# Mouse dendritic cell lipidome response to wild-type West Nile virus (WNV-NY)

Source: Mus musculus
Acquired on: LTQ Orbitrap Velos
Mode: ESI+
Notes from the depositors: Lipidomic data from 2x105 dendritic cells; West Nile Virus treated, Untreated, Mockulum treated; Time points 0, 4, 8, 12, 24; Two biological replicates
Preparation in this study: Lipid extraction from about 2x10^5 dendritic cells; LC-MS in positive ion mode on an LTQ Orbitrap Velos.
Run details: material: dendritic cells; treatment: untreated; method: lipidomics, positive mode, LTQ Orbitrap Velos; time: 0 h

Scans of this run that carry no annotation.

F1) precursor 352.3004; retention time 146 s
strong (>30%): 117.011 118.015 147.022 148.025 322.035 335.198
medium (5-30%): 134.848 165.031 165.115 178.036 239.886 282.167 290.806 297.191 324.044 325.135

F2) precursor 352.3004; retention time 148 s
strong (>30%): 294.324 334.256 335.219
medium (5-30%): 125.085 176.044 177.134 179.043 241.122 255.250 267.036 278.218 279.128 289.288 291.215 292.167 297.322 307.241 308.054 315.058 322.393
weak (<5%): 112.039 142.044 233.188 237.141 240.139 252.187 253.101 256.934 271.260 274.327 276.013 293.313 296.120 305.272 309.256 310.914

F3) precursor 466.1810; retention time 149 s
strong (>30%): 410.095 449.181
medium (5-30%): 409.095 434.116 448.198
weak (<5%): 366.877 403.232 408.211 411.749 421.230 422.086 422.926 430.221 431.177 444.298 450.201 451.494 456.126

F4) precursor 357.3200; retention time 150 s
strong (>30%): 312.198
medium (5-30%): 294.214 339.156 340.225
weak (<5%): 115.156 129.126 172.159 241.200 245.102 247.195 269.073 292.159 313.212 325.193

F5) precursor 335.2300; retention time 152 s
strong (>30%): 121.030 317.262
medium (5-30%): 128.955 194.117 195.121 241.051 264.940
weak (<5%): 111.140 144.019 183.962 248.740 298.045 307.903

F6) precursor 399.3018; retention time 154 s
strong (>30%): 299.114
medium (5-30%): 199.093 312.217 381.236
weak (<5%): 225.095 255.251 269.093 273.307 294.185 299.872 302.960 311.182 318.346 339.085 341.356 343.245 354.250 363.337 367.145 371.184 382.153 389.916

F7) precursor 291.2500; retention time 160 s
strong (>30%): 273.171 274.137
medium (5-30%): 117.049 133.026 135.145 147.051 149.139 151.118 153.107 170.096 175.125 203.164 227.050 231.159 233.233 245.221 247.104 255.266 256.084 259.312 263.141
weak (<5%): 109.078 120.160 142.978 145.947 156.121 156.917 159.109 165.169 167.089 168.942 205.096 209.138 219.230 235.254 275.296

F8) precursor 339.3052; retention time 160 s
strong (>30%): 104.960 138.074 191.179 217.974 267.200 295.934 297.154 321.141 330.922 331.919

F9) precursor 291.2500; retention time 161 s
strong (>30%): 273.167 274.259
medium (5-30%): 117.113 121.086 139.068 151.109 191.245 231.239 235.214 245.225 247.230 249.222 255.234 256.247 263.256 275.331
weak (<5%): 115.066 133.036 157.080 161.193 163.185 175.120 177.103 179.221 193.210 203.226 205.145 213.261 217.165 221.105 227.112 232.002 238.132 250.005 257.219 261.255

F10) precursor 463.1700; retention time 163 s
strong (>30%): 407.107 463.169
medium (5-30%): 275.011 351.043
weak (<5%): 117.011 147.119 177.033 245.000 321.032 377.096

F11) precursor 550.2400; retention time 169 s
strong (>30%): 448.365 449.407 463.301 505.383 506.322 532.298 533.333
medium (5-30%): 221.162 229.090 254.189 263.094 264.068 287.188 381.314 387.211 435.281 442.931 451.288 461.119 462.527 465.067 467.991 478.325 478.986 490.003 491.421 492.405 497.184 500.525 503.446 508.256 514.381 515.771 518.467 528.485 530.027

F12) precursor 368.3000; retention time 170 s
strong (>30%): 198.115 350.201
medium (5-30%): 106.845 137.926 209.191 218.124 223.212 279.208 290.176 291.021 302.784

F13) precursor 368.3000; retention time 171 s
strong (>30%): 350.245
medium (5-30%): 198.140 199.132 290.149 305.316 323.198 323.943 327.123 332.314 351.267
weak (<5%): 141.972 181.194 215.253 221.229 234.176 237.072 243.122 249.956 252.222 254.117 261.304 267.153 269.245 278.043 288.032 292.097 298.148 309.059 310.139 318.358 322.136 326.021 336.370 338.220 347.359 358.870

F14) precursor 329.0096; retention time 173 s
strong (>30%): 98.985 116.054 329.009
medium (5-30%): 118.050 174.994 176.991 299.970
weak (<5%): 172.135 187.077 230.965 245.116 253.001 268.267

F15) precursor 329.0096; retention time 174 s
strong (>30%): 251.017 252.994
medium (5-30%): 174.940 176.970 311.158
weak (<5%): 99.049 172.161 245.177 251.962 253.777 257.256 258.997 266.310 269.209 275.231 293.348 294.356 312.332

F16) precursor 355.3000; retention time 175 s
strong (>30%): 292.206
medium (5-30%): 267.010 299.211 310.239 337.183 338.200
weak (<5%): 103.072 176.154 185.124 191.122 198.955 213.039 255.131 257.253 263.207 267.989 275.280 276.283 279.167 281.068 286.180 293.200 294.970 309.205 311.122 323.329 339.258 346.012 349.095

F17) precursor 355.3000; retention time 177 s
strong (>30%): 292.239
medium (5-30%): 255.205 267.011 268.055 299.184 310.224 337.216 338.248
weak (<5%): 103.102 159.114 175.144 179.147 199.102 210.163 213.049 239.281 275.200 276.325 279.187 283.233 285.327 290.973 293.320 295.143 309.112 313.217 319.299 323.302 324.397 325.277 338.995

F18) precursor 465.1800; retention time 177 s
strong (>30%): 409.112 465.175
medium (5-30%): 275.011 276.014 277.015 352.049 353.048 408.109
weak (<5%): 123.926 132.940 148.121 213.055 229.004 234.022 259.013 305.365 323.029 353.883 407.106 463.353

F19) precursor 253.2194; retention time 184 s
strong (>30%): 235.153
medium (5-30%): 207.145 217.130
weak (<5%): 111.125 135.178 137.005 139.172 151.166 175.026 176.987 179.200 193.192 197.072 211.116 217.787 225.163 236.214

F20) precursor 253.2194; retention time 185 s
strong (>30%): 235.245
medium (5-30%): 217.196
weak (<5%): 163.158 165.186 175.030 177.121 183.181 193.241 195.098 197.248 211.258 225.202 236.244

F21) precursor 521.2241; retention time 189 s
strong (>30%): 503.157 504.227
medium (5-30%): 311.178 321.035 348.169 387.119 398.116 424.940 431.152 447.211 451.840 457.195 463.314 463.955 465.161 475.479 476.916 483.934 496.046 499.546 502.361 505.038 507.891 509.952 511.612
weak (<5%): 240.935 305.010 327.105 339.052 353.113 367.270 389.265 400.455 506.118 512.809 517.285

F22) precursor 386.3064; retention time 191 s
strong (>30%): 276.203 323.172
medium (5-30%): 292.264 294.231 305.285 341.256 368.200 369.198
weak (<5%): 173.161 210.120 219.187 225.207 255.104 258.232 259.314 270.253 274.033 277.033 287.197 288.128 297.357 306.130 331.277 339.349 342.348 377.734

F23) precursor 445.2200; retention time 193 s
strong (>30%): 194.101 429.104
medium (5-30%): 341.043 427.169 428.105 436.932
weak (<5%): 117.154 134.069 177.173 237.093 252.204 262.929 289.328 311.175 329.309 349.168 357.202 358.968 361.712 370.181 373.047 385.345 389.165 399.286 400.237 401.217 402.132 404.095 409.328 410.315 413.212 426.282 429.942 435.750

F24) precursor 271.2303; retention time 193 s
strong (>30%): 95.087 98.977 116.054 125.099 135.084 144.983 167.119 168.008 211.114 225.166 230.142 240.237 253.162 253.201 258.021
medium (5-30%): 91.890 91.893 181.864 211.150 240.064

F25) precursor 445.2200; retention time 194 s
strong (>30%): 194.104 429.130
medium (5-30%): 341.021 382.328 400.270 410.154 426.243 427.328 428.326
weak (<5%): 117.070 134.063 177.136 224.009 233.144 252.301 275.178 327.362 356.149 357.186 359.172 385.233 389.180 399.310 409.298 413.197 423.278 425.167 430.236 434.361 437.343

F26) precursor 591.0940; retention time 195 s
strong (>30%): 327.072
medium (5-30%): 471.258 506.960 572.629 573.307 574.336 582.328
weak (<5%): 256.918 295.166 309.304 313.087 357.313 372.072 400.336 441.407 443.089 458.032 477.330 503.157 505.860 516.340 518.995 527.460 528.124 531.272 533.231 546.484 547.143 548.345 559.358 560.090 561.549 569.128 570.973 580.436 583.252

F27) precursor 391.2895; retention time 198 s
strong (>30%): 113.118 148.971 279.215 373.227
medium (5-30%): 71.089 167.070 261.035 342.226 345.277 346.351 359.309 360.393
weak (<5%): 151.075 163.186 195.120 229.195 233.261 235.218 263.070 278.234 282.296 292.292 293.112 307.095 319.232 328.392 336.188 341.112 356.116 363.081 365.280 368.312 370.114 374.282 375.186 384.714

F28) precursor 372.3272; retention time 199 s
strong (>30%): 309.223 327.088 354.389 355.225 356.176
medium (5-30%): 116.034 129.095 130.093 164.991 242.096 259.177 260.301 308.211 312.197 328.921 331.195 336.255 337.344 340.189 357.062
weak (<5%): 111.061 133.046 172.156 178.169 187.115 195.213 221.113 223.074 237.208 251.115 286.253 301.135 313.133 334.220 344.191 345.051

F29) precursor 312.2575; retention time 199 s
strong (>30%): 276.207 277.219 294.220 295.231
medium (5-30%): 110.043 111.092 123.118 133.999 141.130 142.940 150.963 165.129 175.164 196.143 205.236 230.211 248.212 253.894 259.207 266.222 294.240 300.081 300.099

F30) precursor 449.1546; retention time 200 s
strong (>30%): 337.027 393.090
medium (5-30%): 260.995 449.152
weak (<5%): 109.077 139.866 147.117 225.943 270.154 392.107 423.738

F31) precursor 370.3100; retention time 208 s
strong (>30%): 116.029 310.131 325.256 328.285 334.204 352.381 353.255 355.044
medium (5-30%): 143.165 171.038 191.090 199.089 208.154 226.229 253.258 262.177 264.223 268.226 273.097 276.273 281.989 287.301 292.261 294.288 302.279 307.259 308.347 311.244 312.369 314.277 326.178 329.050 332.298 336.202 338.772 350.179

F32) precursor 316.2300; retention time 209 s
strong (>30%): 283.974 298.313 307.250
medium (5-30%): 252.999 256.101 271.217 272.931 280.233 281.187 299.157
weak (<5%): 111.071 187.081 191.983 199.024 206.115 213.158 215.953 226.124 227.009 242.208 243.041 244.027 262.213 263.158 274.205 278.288 286.192 289.107 293.891 296.362 300.371 300.972 309.901

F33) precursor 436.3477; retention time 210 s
strong (>30%): 391.246
medium (5-30%): 321.999 322.958 323.998 324.913 379.108 418.154 419.161
weak (<5%): 101.125 137.137 148.947 182.189 210.930 229.093 246.950 251.180 279.192 295.277 316.129 326.057 327.304 330.824 335.324 351.881 362.954 370.291 373.250 374.072 380.148 392.159 393.217 394.378 400.312 401.304 404.291 415.802

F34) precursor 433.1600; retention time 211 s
strong (>30%): 433.159
medium (5-30%): 98.985 147.118 245.000 321.032 377.095
weak (<5%): 91.055 105.071 133.102 151.017 159.082 161.134 163.017 181.028 189.166 208.955 210.952 215.145 223.054 226.989 279.118

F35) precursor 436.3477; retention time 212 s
strong (>30%): 391.292
medium (5-30%): 323.027 324.129 324.965 380.273 418.100 419.156 427.475 431.280
weak (<5%): 179.222 199.040 211.034 224.963 228.964 233.107 239.112 266.215 268.924 272.960 327.036 352.372 355.242 356.130 357.096 359.144 364.121 373.307 379.004 389.070 390.175 393.295 400.226 401.202 414.219 420.042 428.517

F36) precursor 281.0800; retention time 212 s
strong (>30%): 239.130
medium (5-30%): 193.067 245.099 249.116 263.109 264.207
weak (<5%): 95.087 121.066 147.046 163.113 163.937 170.121 219.083 225.077 237.150 251.746 263.163 263.204 264.246

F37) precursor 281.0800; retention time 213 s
strong (>30%): 116.044 224.982 239.103 263.158 264.275
medium (5-30%): 123.104 193.113 207.090 207.958 209.217 217.198 221.143 235.184 237.255 240.116 245.214 246.211 249.156 264.920
weak (<5%): 71.095 84.956 113.104 163.168 163.964 165.127 171.141 185.082 203.184 210.848 219.037 224.232 236.170 248.186 249.955 253.091 254.147

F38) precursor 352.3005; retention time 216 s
strong (>30%): 294.237 307.115 334.240 335.076
medium (5-30%): 92.994 219.222 250.189 252.109 254.255 267.012 271.226 278.228 281.125 282.323 289.131 308.132 310.069 312.214 319.281 320.267 322.377 333.279 335.959 343.866
weak (<5%): 97.110 147.065 235.098 236.909 255.225 272.930 276.330 292.903 295.040 305.299 308.988 331.248

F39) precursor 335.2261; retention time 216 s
strong (>30%): 317.262
weak (<5%): 121.029 149.025 241.051

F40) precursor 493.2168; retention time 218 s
strong (>30%): 369.186 407.143 463.206 493.216
medium (5-30%): 177.070 181.028 313.123 437.154
weak (<5%): 106.051 123.030 125.038 147.025 187.106 189.828 207.079 266.198 283.112 331.137 339.173 387.196 391.896 392.105 401.084 435.270 448.169 487.395
